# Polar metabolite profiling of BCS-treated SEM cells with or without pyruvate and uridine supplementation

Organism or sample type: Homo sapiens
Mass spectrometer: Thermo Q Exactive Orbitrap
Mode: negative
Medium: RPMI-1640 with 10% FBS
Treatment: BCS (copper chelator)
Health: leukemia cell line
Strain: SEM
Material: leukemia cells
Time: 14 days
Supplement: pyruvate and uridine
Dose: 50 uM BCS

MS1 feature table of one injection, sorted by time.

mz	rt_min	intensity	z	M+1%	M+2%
105.019	17.00	2.7e5	-	-	-
121.029	17.06	5.8e5	-	-	-
121.029	17.26	5.9e5	-	-	-
80.965	17.26	3.4e5	-	-	-
105.019	17.26	3.1e5	-	-	-
335.017	17.29	7.5e4	-	-	-
167.038	17.39	5.8e4	-	-	-
172.970	17.42	9.6e4	-	-	-
93.019	17.42	7.8e4	-	-	-
396.961	17.42	7.3e4	-	-	-
112.988	17.45	1.1e5	-	-	-
154.960	17.47	6.7e4	-	-	-
394.965	17.50	8.5e5	1	15	-
94.993	17.50	2.2e5	-	-	-
121.029	17.55	6.2e5	-	-	-
254.919	17.55	7.9e4	-	-	-
204.913	17.63	7.8e4	-	-	-
350.870	17.67	6.3e4	-	-	-
129.019	17.68	3.7e5	-	-	-
93.019	17.68	7.2e4	-	-	-
416.842	17.68	6.1e4	-	-	-
93.001	17.71	8.9e4	-	-	-
121.029	17.73	6.5e5	-	-	-
87.045	17.73	3.9e5	-	-	-
177.092	17.73	7.5e4	-	-	-
110.025	17.76	2.8e5	-	-	-
99.009	17.76	2.7e5	-	-	-
185.112	17.76	1.1e5	-	-	-
124.001	17.81	1.3e5	-	-	-
166.044	17.81	6.1e4	-	-	-
95.980	17.83	1.2e5	-	-	-
944.027	17.83	9.4e4	-	-	-
779.763	17.83	6.8e4	-	-	-
931.195	17.83	6.6e4	-	-	-
150.002	17.86	1.0e5	-	-	-
600.817	17.86	8.9e4	-	-	-
328.879	17.86	6.4e4	-	-	-
310.877	17.86	6.3e4	-	-	-
253.927	17.86	6.0e4	-	-	-
139.001	17.86	5.9e4	-	-	-
228.836	17.86	5.9e4	-	-	-
350.870	17.86	5.7e4	-	-	-
79.865	17.88	1.2e5	-	-	-
860.387	17.88	1.1e5	-	-	-
384.876	17.88	6.9e4	-	-	-
248.895	17.91	2.2e5	-	-	-
354.860	17.91	1.4e5	-	-	-
120.972	17.91	8.4e4	-	-	-
313.917	17.91	7.7e4	-	-	-
99.045	17.91	6.3e4	-	-	-
460.824	17.93	6.5e4	-	-	-
202.953	17.93	1.3e6	-	-	-
286.890	17.93	4.5e5	-	-	-
150.962	17.93	3.8e5	-	-	-
220.179	17.93	2.6e5	-	-	-
188.930	17.93	2.3e5	-	-	-
706.784	17.93	2.1e5	-	-	-
311.939	17.93	1.7e5	-	-	-
375.870	17.93	1.3e5	-	-	-
138.999	17.93	1.2e5	-	-	-
205.974	17.93	1.1e5	-	-	-
112.988	17.93	1.0e5	-	-	-
478.857	17.93	1.0e5	-	-	-
82.087	17.93	9.8e4	-	-	-
350.929	17.93	9.2e4	-	-	-
137.024	17.93	8.2e4	-	-	-
412.886	17.93	6.3e4	-	-	-
294.859	17.95	5.4e4	-	-	-
79.865	17.95	2.3e5	-	-	-
226.018	17.95	1.3e5	-	-	-
220.919	17.95	1.0e5	-	-	-
718.797	17.95	8.8e4	-	-	-
589.840	17.95	5.6e4	-	-	-
164.978	17.98	9.8e5	-	-	-
402.884	17.98	6.2e5	-	-	-
246.898	17.98	5.2e5	-	-	-
180.926	17.98	5.1e5	-	-	-
129.019	17.98	3.5e5	-	-	-
696.774	17.98	2.7e5	-	-	-
931.194	17.98	2.0e5	-	-	-
103.413	17.98	1.9e5	-	-	-
134.973	17.98	1.8e5	-	-	-
163.014	17.98	1.6e5	-	-	-
803.407	17.98	1.4e5	-	-	-
719.099	17.98	1.3e5	-	-	-
306.922	17.98	1.3e5	-	-	-
185.155	17.98	1.3e5	-	-	-
101.989	17.98	1.3e5	-	-	-
230.947	17.98	1.0e5	-	-	-
697.108	17.98	7.8e4	-	-	-
564.792	17.98	6.8e4	-	-	-
441.864	18.00	1.1e6	-	-	-
362.891	18.00	8.5e5	-	-	-
567.831	18.00	2.5e5	-	-	-
228.908	18.00	1.7e5	-	-	-
527.330	18.00	1.4e5	-	-	-
489.853	18.00	6.8e4	-	-	-
272.921	18.00	1.2e6	-	-	-
190.955	18.00	1.0e6	-	-	-
296.920	18.00	9.8e5	-	-	-
277.925	18.00	7.2e5	-	-	-
614.804	18.00	5.3e5	-	-	-
560.317	18.00	5.3e5	-	-	-
468.855	18.00	5.2e5	-	-	-
683.443	18.00	5.0e5	-	-	-
203.986	18.00	3.5e5	-	-	-
458.827	18.00	2.9e5	-	-	-
294.890	18.00	2.8e5	-	-	-
156.955	18.00	2.1e5	-	-	-
803.073	18.00	1.9e5	-	-	-
246.942	18.00	1.7e5	-	-	-
767.751	18.00	1.5e5	-	-	-
297.914	18.00	1.5e5	-	-	-
140.934	18.00	1.5e5	-	-	-
315.401	18.00	1.4e5	-	-	-
590.814	18.00	1.4e5	-	-	-
417.902	18.00	1.3e5	-	-	-
372.894	18.00	1.1e5	-	-	-
403.879	18.00	1.1e5	-	-	-
580.314	18.02	2.2e5	-	-	-
229.021	18.02	1.5e5	-	-	-
540.820	18.02	7.8e4	-	-	-
641.778	18.02	7.2e4	-	-	-
482.871	18.03	1.3e6	1	8	-
256.927	18.03	1.2e6	-	-	-
864.724	18.03	1.0e6	1	27	-
802.741	18.03	9.7e5	-	-	-
789.408	18.03	9.3e5	-	-	-
970.689	18.03	7.1e5	-	-	-
269.958	18.03	6.4e5	-	-	-
666.282	18.03	6.0e5	-	-	-
190.943	18.03	5.3e5	-	-	-
508.836	18.03	4.9e5	-	-	-
772.751	18.03	4.7e5	-	-	-
845.230	18.03	4.5e5	-	-	-
228.922	18.03	4.4e5	-	-	-
352.863	18.03	4.2e5	-	-	-
759.766	18.03	3.8e5	-	-	-
779.763	18.03	3.0e5	-	-	-
124.001	18.03	2.9e5	-	-	-
838.396	18.03	2.5e5	-	-	-
162.905	18.03	2.0e5	-	-	-
162.969	18.03	2.0e5	-	-	-
838.730	18.03	1.6e5	-	-	-
375.923	18.03	1.6e5	-	-	-
82.087	18.03	1.5e5	-	-	-
218.968	18.03	1.5e5	-	-	-
293.919	18.03	1.5e5	-	-	-
661.451	18.03	1.4e5	-	-	-
122.931	18.03	1.3e5	-	-	-
699.776	18.03	1.3e5	-	-	-
401.081	18.03	1.2e5	-	-	-
334.734	18.03	1.2e5	-	-	-
262.919	18.03	1.2e5	-	-	-
188.870	18.03	1.1e5	-	-	-
979.347	18.03	1.0e5	-	-	-
400.660	18.03	9.4e4	-	-	-
72.535	18.03	9.2e4	-	-	-
481.887	18.03	8.2e4	-	-	-
158.127	18.03	7.4e4	-	-	-
588.836	18.05	3.9e5	-	-	-
392.855	18.05	3.0e5	-	-	-
294.938	18.05	1.7e5	-	-	-
294.931	18.05	1.5e5	-	-	-
334.929	18.05	1.5e5	-	-	-
228.955	18.05	1.5e5	-	-	-
440.911	18.05	1.1e5	-	-	-
523.866	18.05	8.4e4	-	-	-
444.893	18.05	6.5e4	-	-	-
230.936	18.05	1.1e6	-	-	-
336.900	18.05	9.6e5	-	-	-
368.884	18.05	8.1e5	-	-	-
950.693	18.05	7.0e5	-	-	-
754.087	18.05	6.8e5	-	-	-
983.678	18.05	6.7e5	-	-	-
838.063	18.05	6.0e5	-	-	-
792.245	18.05	5.9e5	2	65	-
633.297	18.05	5.3e5	-	-	-
767.418	18.05	5.0e5	-	-	-
91.639	18.05	4.9e5	-	-	-
653.798	18.05	4.8e5	-	-	-
825.230	18.05	4.0e5	-	-	-
825.063	18.05	3.9e5	-	-	-
400.840	18.05	3.9e5	-	-	-
932.699	18.05	3.7e5	-	-	-
99.006	18.05	3.7e5	-	-	-
79.865	18.05	3.2e5	-	-	-
966.017	18.05	2.6e5	-	-	-
654.793	18.05	2.3e5	-	-	-
176.976	18.05	2.1e5	-	-	-
103.413	18.05	2.1e5	-	-	-
825.397	18.05	1.9e5	-	-	-
73.978	18.05	1.9e5	-	-	-
70.313	18.05	1.8e5	-	-	-
574.821	18.05	1.7e5	-	-	-
237.932	18.05	1.7e5	-	-	-
498.819	18.05	1.6e5	-	-	-
271.946	18.05	1.6e5	-	-	-
76.200	18.05	1.4e5	-	-	-
182.923	18.05	1.4e5	-	-	-
